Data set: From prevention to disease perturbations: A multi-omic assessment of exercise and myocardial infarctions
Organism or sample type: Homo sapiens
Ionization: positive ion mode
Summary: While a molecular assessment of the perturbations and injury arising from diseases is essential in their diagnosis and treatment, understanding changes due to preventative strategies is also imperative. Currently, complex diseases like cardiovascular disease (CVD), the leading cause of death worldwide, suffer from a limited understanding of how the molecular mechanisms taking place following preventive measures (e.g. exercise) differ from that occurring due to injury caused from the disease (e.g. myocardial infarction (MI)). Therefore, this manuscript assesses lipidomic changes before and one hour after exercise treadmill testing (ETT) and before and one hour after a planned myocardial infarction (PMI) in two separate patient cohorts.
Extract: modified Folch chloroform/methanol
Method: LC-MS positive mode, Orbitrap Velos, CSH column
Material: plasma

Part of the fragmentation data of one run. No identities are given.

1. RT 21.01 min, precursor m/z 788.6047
745.5897  3
186.0174  8
185.0375  24
184.0424  100

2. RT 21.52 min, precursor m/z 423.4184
369.9950  3
369.3859  100
351.3567  4
349.3920  13
333.3484  3
331.3702  4

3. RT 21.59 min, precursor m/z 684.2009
475.0034  6
429.0883  23
400.9845  15
359.0285  44
355.0700  50
341.0176  100
299.0618  8
285.0096  13
281.0511  18
266.9990  12
266.2843  5
239.0949  8
225.0430  19
223.0636  5
221.0844  41
207.0325  13
149.0448  22
147.0656  13

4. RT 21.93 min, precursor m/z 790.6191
762.2144  4
186.0545  21
185.0592  34
184.0654  100

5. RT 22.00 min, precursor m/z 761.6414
743.6627  4
742.6586  16
184.9838  17
184.0801  100

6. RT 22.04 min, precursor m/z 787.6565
769.6741  26
186.1077  11
185.0408  23
184.0433  100

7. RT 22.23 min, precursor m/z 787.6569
769.6357  17
663.6795  3
186.0182  5
185.0239  15
184.0517  100

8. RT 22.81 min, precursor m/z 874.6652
815.6000  43
814.6693  100
813.9323  11
690.6121  3
526.3262  7
184.0341  25

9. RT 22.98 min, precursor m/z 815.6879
797.6580  13
796.6442  17
185.9951  4
184.9924  19
184.0682  100

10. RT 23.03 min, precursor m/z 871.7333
688.5361  100
511.4194  23
446.1193  26
430.8191  24
372.7958  28
363.8451  21
250.0338  25
184.0734  63
146.1736  21
131.0913  21
124.1600  21
92.1265  24

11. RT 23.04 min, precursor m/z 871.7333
863.7577  5
854.5385  3
853.7712  33
852.6291  6
842.4800  4
836.7200  9
825.5620  8
813.5430  24
812.6082  73
811.9801  33
809.7343  6
805.7933  4
752.6797  6
688.5989  100
686.5320  3
670.3453  4
633.3071  5
632.4203  3

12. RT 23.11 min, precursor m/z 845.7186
832.2162  3
789.3370  42
788.3222  5
733.2725  14
732.2711  5
703.6166  3
637.0015  3
607.3527  3
605.3019  3
561.9910  3
293.0218  2
239.8860  3
193.0124  3
186.0763  5
185.0772  6
184.0731  100
125.0008  3
90.0712  3

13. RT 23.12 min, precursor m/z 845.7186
837.3473  8
836.5911  23
827.7473  25
816.7853  4
815.9705  11
790.4583  12
789.5250  100
788.5179  18
787.7935  9
786.7424  8
733.3541  5
662.6063  8
635.5357  5
630.7627  6
607.2086  14
531.0485  4
530.1116  5
184.1264  14

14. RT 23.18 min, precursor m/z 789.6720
771.7137  23
186.0834  9
185.0386  27
184.0579  100

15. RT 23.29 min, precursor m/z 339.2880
339.2911  53
321.2838  13
283.2419  6
265.2436  100
247.2396  50
177.1758  6
151.1788  7
149.1241  17
139.1627  5
137.1441  5
135.0846  24
123.0931  7
121.0566  20
111.1445  10
109.0819  16
95.0683  21
83.0654  9
81.0672  15

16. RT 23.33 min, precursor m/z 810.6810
751.5799  46
750.5739  4
627.5870  100
626.5819  13
605.6100  2
587.5969  2
185.0773  2
184.0732  58
146.9816  14
124.9996  2

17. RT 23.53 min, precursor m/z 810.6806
810.6841  2
751.5797  17
627.5878  44
626.5808  6
264.2683  3
185.0768  3
184.0733  100
146.9818  8
125.0001  2

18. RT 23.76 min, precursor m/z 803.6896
785.7524  15
784.8016  3
744.7103  5
186.1306  4
185.0544  18
184.0527  100

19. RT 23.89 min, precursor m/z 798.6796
615.6300  3
265.2707  2
264.2675  3
185.0768  9
184.0732  100
125.0001  3

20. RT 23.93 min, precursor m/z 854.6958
824.7081  2
795.5618  24
794.6091  27
671.6921  2
592.4281  2
185.0158  4
183.9933  100

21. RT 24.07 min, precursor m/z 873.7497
873.7440  100
856.6933  6
855.5447  49
854.6827  8
854.0470  6
839.6869  5
838.7407  20
837.7316  42
815.6609  6
814.5749  19
812.6586  6
704.7148  5
690.6183  31
689.4929  5
635.3804  57
634.4492  7
633.5677  7
184.0513  5

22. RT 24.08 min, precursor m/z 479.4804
426.2918  18
425.4893  100
407.4932  3
406.4351  3
405.4605  15
387.4634  5

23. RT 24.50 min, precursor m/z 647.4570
647.4587  100
592.3999  1
591.3964  4
442.2952  3
441.2922  14
403.2401  1
385.2296  2
348.1804  1
347.1774  5
291.1145  1
189.1641  1
147.1170  1

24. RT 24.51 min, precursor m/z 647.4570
647.4648  100
591.4122  13
535.3431  1
442.1811  1
441.2755  38
385.2457  4
347.1993  3

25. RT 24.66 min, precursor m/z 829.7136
811.8094  26
811.1931  3
769.6285  4
184.0483  100

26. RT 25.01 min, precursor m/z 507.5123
454.3490  11
453.4756  100
435.4404  3
434.3993  2
433.4536  18
417.4680  3
415.4719  5

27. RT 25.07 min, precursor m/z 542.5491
526.2975  8
525.3923  100
524.4100  53
507.4218  91
501.5912  8
500.4034  12
495.3350  39
485.2646  17
484.3945  20
483.3006  16
482.2874  24
457.2101  31
410.3742  12
357.2099  10
312.3045  24
311.2295  14
285.3228  15
269.2643  8

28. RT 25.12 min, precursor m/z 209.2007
190.9959  100
182.1932  33
167.0180  59
166.1827  5
153.1864  3
149.0093  100
139.0835  22

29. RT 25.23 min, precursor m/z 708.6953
691.5470  30
690.5975  51
689.7202  4
673.6821  7
672.8109  8
663.5187  35
654.6248  6
652.4017  7
650.6613  100
649.4563  6
648.5009  5
647.5187  5
632.6976  76
582.4644  7
581.5941  11
580.6865  6
536.6958  7
219.0811  4

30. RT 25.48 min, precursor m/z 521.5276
503.4886  2
502.5181  3
468.0958  3
467.4696  100
449.4492  3
447.4251  21
431.4260  3
429.4501  5

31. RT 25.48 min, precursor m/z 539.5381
497.3462  38
476.7409  34
464.9146  40
441.1308  32
440.1067  31
340.9424  28
308.9586  34
283.2836  100
282.2786  42
191.8923  36
144.8812  38
95.0849  36
94.9633  29

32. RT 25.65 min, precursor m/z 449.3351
431.4853  30
430.3699  5
407.0473  6
403.3427  6
393.1840  15
389.1692  11
309.1788  29
308.1905  17
307.1583  9
291.1845  89
290.1782  83
289.0747  32
151.1168  5
150.1096  8
143.1057  15
141.0836  100
99.1092  25
85.1009  29

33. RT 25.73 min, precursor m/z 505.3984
496.9741  100
488.3698  18
487.4370  69
486.7881  13
469.1772  16
447.2332  12
445.3239  10
433.3473  5
429.3416  5
367.2640  6
341.3835  5
283.1579  5
281.1921  13
268.9440  8
267.1685  8
263.2711  10
253.0924  18
227.2492  6

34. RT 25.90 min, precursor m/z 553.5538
553.5508  74
429.3791  27
427.3727  34
418.4879  27
391.3630  45
320.7317  30
313.1806  100
245.7738  26
203.0392  32
91.8871  28

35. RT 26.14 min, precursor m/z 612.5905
612.5963  100
595.4770  7
594.5847  3
556.3364  1
554.3820  1
493.5753  1
479.4845  38
465.4225  5
451.4928  9
390.3590  2
357.0072  1
355.2231  1
311.2984  4
199.1492  4
185.0918  2
171.1249  10

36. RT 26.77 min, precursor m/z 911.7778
912.1965  1
912.0338  1
911.9333  1
911.6619  74
911.4420  1
911.3496  1
911.2740  1
911.1915  1
911.1065  1
911.0110  1
910.9465  1
910.6602  100

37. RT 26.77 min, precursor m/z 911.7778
911.7705  100
894.8276  7
893.8271  10
892.7585  1
864.7878  1
851.8408  1
850.7805  1
848.6680  1
625.5211  1
613.7109  1
612.8266  1
591.6075  1
590.6632  3
589.6027  4
588.5993  3
587.6131  1
577.5393  1
563.5530  1

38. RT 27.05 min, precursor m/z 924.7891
907.6824  44
906.7506  100
888.7438  7
650.5215  13
649.5211  4
627.5168  5
626.5079  17
625.5198  12
624.5078  19
623.5034  8
605.5182  4
604.5201  15
603.5153  21
602.5334  60
601.5598  27
600.6945  4
576.5030  12
575.5109  6

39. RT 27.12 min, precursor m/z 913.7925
797.9879  83
711.1485  77
536.2896  93
535.6016  95
517.5339  81
475.2783  84
418.8493  79
367.9419  80
352.3094  75
295.7442  76
211.1095  78
197.7925  86
195.2197  100
109.1003  97

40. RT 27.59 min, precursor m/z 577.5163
577.5249  100
503.4837  6
321.2867  9
320.2949  11
319.2847  8
313.3020  12
265.2743  46
264.3060  8
263.3085  7
247.2356  11
240.2626  4
239.2718  24
165.2088  4
163.1900  4
151.1722  4
149.1697  5
135.1129  7
123.1402  4

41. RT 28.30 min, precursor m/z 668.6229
660.6932  4
659.4709  2
651.6515  11
650.5894  10
424.4840  3
386.3770  2
372.2469  3
371.3393  73
370.3174  100
369.3006  44
311.2476  3
283.2420  3

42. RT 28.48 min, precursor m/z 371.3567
288.2670  68
274.3085  52
260.2844  67
259.2890  42
258.2342  63
244.2357  100
243.2032  52
234.2528  35
230.1942  38
216.2258  48
204.2133  35
203.1992  35
190.1850  34
189.1809  34
162.1550  37
161.1608  44
147.1557  38
135.1386  35

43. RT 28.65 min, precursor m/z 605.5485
605.5432  100
549.5291  1
531.5206  5
341.3084  10
339.3130  2
323.2786  1
321.2714  7
267.2487  12
266.2422  4
265.1992  34
249.2881  3
247.2426  8
165.1725  2
163.1346  1
151.1300  3
149.1317  3
137.1189  2
135.0699  3

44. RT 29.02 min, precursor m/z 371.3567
314.2944  27
300.2846  16
288.2613  61
287.3032  20
286.2797  20
274.2746  58
273.3421  22
272.3048  18
260.2636  75
259.2664  35
258.2861  68
257.3049  28
248.2914  24
246.2839  19
245.2426  17
244.2588  100
243.2924  50
230.2755  36

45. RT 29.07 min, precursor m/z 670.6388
653.4482  100
652.4910  55
635.4310  19
634.5032  9
625.2588  21
611.4540  22
609.4977  8
584.3282  8
555.4705  27
524.3511  8
523.3591  19
425.0869  15
371.4149  32
370.4184  95
369.3636  20
303.2854  36
283.2477  27
281.2416  7

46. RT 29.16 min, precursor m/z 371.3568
288.2772  56
274.2730  52
260.2880  66
259.2791  32
258.2435  64
244.2312  100
243.2420  48
234.2565  37
230.2211  34
216.1945  41
204.2038  33
190.2178  32
189.2201  29
162.1801  33
161.1968  43
149.1523  28
147.1680  31
135.1549  32

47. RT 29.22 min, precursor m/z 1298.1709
796.8920  92
704.9744  76
640.7296  70
590.2600  77
582.0903  78
517.8799  79
497.0139  78
427.4093  100
369.7214  64
365.8941  64
357.4249  72
271.7881  76
193.1673  69
119.0266  71

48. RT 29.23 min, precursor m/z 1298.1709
1282.2159  66
1281.0699  60
1280.1016  100
1279.0956  85
1270.2573  31
1268.2023  35
1267.3279  23
1262.0972  23
1239.9861  26
1239.0610  17
1238.1017  32
1220.5017  23
1208.9410  34
1086.2791  16
1046.0520  63
1043.7982  22
1043.0433  20
1041.9186  21

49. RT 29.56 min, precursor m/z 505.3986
505.3922  100
497.4579  8
496.7943  76
488.2014  12
487.3277  27
469.2802  21
463.4184  6
448.2080  9
447.2570  20
446.3608  10
445.4861  33
431.2931  5
423.1180  7
420.1161  6
395.3648  6
389.7947  6
331.1367  6
283.1522  7

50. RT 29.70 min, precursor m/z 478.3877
469.4459  6
461.3196  42
460.2084  100
447.3728  8
442.1628  6
433.1544  12
421.0371  12
420.0187  11
419.3306  8
418.2156  16
411.3286  7
397.0427  10
393.8100  9
393.0475  9
362.1295  8
339.1503  6
293.1504  8
168.0799  15

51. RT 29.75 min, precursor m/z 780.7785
763.8162  9
762.9462  7
721.6717  5
521.6473  6
507.5325  46
493.5082  19
479.4929  100
451.4251  99
437.5284  18
423.4233  84
409.4503  11
395.4106  64
381.4398  13
367.3468  71
353.3364  17
339.3188  67
325.3424  11
311.2937  32

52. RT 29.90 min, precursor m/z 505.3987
497.0380  100
488.3428  31
487.1900  75
463.1248  20
447.9856  11
447.0139  48
445.9365  9
445.1085  17
436.9751  9
429.1463  8
423.0354  7
421.0350  7
420.1703  13
411.2662  9
388.9320  10
386.7904  8
371.1868  7
253.1310  14

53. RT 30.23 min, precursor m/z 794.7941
535.5463  25
521.5022  16
507.4857  71
493.4406  28
479.4683  100
465.4393  25
451.4974  49
437.4962  19
423.4200  28
409.4510  19
395.3408  9
381.4059  33
367.4100  12
353.2663  67
339.3122  13
325.2908  47
311.2663  7
297.2212  12

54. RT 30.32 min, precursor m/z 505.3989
496.9768  100
489.3475  13
488.1633  48
487.3569  48
486.7354  12
469.1355  15
462.9388  16
460.6964  13
447.3236  22
445.7686  12
445.1216  22
429.2338  11
423.1894  21
420.8753  14
419.9366  24
387.2922  13
329.2337  14
253.0013  16

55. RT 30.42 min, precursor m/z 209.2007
191.0071  86
182.1840  26
166.9491  63
153.1595  6
148.9948  100
139.1133  25

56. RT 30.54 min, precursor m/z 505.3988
497.4821  51
496.8517  100
488.3657  45
487.3649  84
469.5445  21
447.1619  66
445.8524  37
444.8564  21
436.7667  17
420.9297  18
420.0135  24
392.9903  12
389.9911  12
389.1494  20
387.0492  17
311.0043  14
283.2748  11
253.0284  15

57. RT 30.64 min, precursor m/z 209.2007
190.9907  80
182.1888  28
166.9362  57
153.1624  4
148.9794  100
139.1807  23

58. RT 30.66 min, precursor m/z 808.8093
791.6501  5
790.7342  5
749.5776  9
535.6398  12
521.5816  10
507.5558  63
479.5099  100
465.5020  16
451.4662  85
437.5186  6
423.4380  64
395.4157  41
381.3640  8
367.3679  55
353.4259  18
339.3242  40
325.2938  4
311.3468  7

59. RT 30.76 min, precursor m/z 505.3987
497.0806  100
496.2745  7
488.1356  20
487.4179  48
486.4291  14
469.3097  12
463.1597  14
447.1892  30
445.8573  9
445.0509  20
429.3911  11
420.9545  14
419.9903  7
393.3063  7
391.4281  8
389.0611  13
368.9408  6
357.2717  6

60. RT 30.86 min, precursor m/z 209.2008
191.0536  89
189.8468  3
182.2104  25
167.0358  48
149.0496  100
139.1115  25
100.0949  8

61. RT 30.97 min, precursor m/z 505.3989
496.9343  100
488.4162  15
487.3163  74
469.0609  10
461.2018  10
448.1377  12
447.2199  42
445.1191  33
423.1524  10
420.8492  13
419.8503  14
391.3571  10
365.1485  9
363.0845  9
336.3360  9
329.0768  9
311.1848  12
174.1283  8

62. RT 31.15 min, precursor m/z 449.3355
449.3329  100
433.0602  5
431.3952  24
393.0544  12
390.9695  12
389.1693  8
309.1529  24
308.2324  19
307.2913  7
291.1401  67
290.1418  67
289.1169  29
149.0332  7
143.1713  10
141.0323  65
100.0243  8
86.0500  11
85.0900  31

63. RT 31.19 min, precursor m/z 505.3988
497.0608  100
488.2617  20
487.3425  68
469.5044  7
465.0760  6
461.3028  8
459.3917  5
447.0824  44
446.1281  10
445.1613  28
422.9881  10
420.4458  18
411.3764  5
401.0757  8
389.1052  13
329.2148  23
253.0765  11
174.1977  5

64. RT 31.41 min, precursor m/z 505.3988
497.1208  100
496.4263  12
488.3827  25
487.4824  46
469.3209  26
460.6935  10
447.1766  37
445.2718  35
436.9692  11
421.0370  21
420.0719  16
389.0931  18
387.1353  12
350.9629  11
321.2901  9
253.0866  12
211.0827  10
174.1161  11

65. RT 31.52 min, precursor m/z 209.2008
190.9776  86
182.1759  30
167.0430  53
166.1625  5
153.1042  8
152.1980  2
149.0081  100
139.0586  23
100.0922  9

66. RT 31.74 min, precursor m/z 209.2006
191.0538  84
182.1811  34
167.0103  53
166.1866  4
153.1167  6
152.1467  3
148.9945  100
139.1582  25
100.0862  7

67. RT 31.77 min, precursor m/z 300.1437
283.1968  100
282.2728  21
281.3034  17
272.1599  19
245.0794  16
243.0170  20
241.1685  50
240.0514  88
216.2756  19
202.9788  34
199.1147  19
183.0706  37

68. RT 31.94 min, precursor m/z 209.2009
191.0031  87
182.2163  27
167.0526  48
166.1980  4
153.1635  5
149.0300  100
139.0897  28

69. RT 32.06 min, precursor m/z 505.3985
497.3698  65
496.7428  86
488.2225  23
487.2015  100
470.3158  15
447.0772  56
446.2505  14
445.0758  42
431.4356  12
423.8372  11
423.0053  12
420.9686  23
419.8507  20
389.7016  11
388.8301  26
329.2589  11
253.0564  18
174.1017  12

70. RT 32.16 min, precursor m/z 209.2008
190.9926  84
182.1543  32
167.0607  52
166.2103  4
152.1535  3
149.0248  100
139.0955  27

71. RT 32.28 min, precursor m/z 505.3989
497.9176  8
497.0697  100
496.0985  14
488.2669  18
487.3834  67
486.7426  14
469.4357  12
463.1685  16
447.1404  46
446.1029  13
445.0529  36
421.0193  12
419.7260  32
388.9087  30
349.0847  8
329.3825  13
321.1332  8
226.8823  8

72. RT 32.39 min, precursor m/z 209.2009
191.0456  91
182.1807  27
167.0389  45
152.1895  3
149.0119  100
139.1148  26
100.1276  6

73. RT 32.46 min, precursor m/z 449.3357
449.3340  100
440.3103  9
431.1939  20
413.2043  7
393.1745  9
391.1393  7
389.1176  9
366.9981  6
364.1210  9
309.2798  13
308.2138  13
307.1246  6
291.1136  47
290.1239  58
289.1782  20
142.1244  46
141.1338  49
99.1379  18

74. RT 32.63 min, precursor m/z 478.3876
473.7616  5
460.2350  21
346.8566  6
343.3782  6
297.2459  6
277.2181  8
209.1980  12
205.0021  6
167.9935  100
164.0313  6
128.9530  10
123.0372  6
91.9240  6
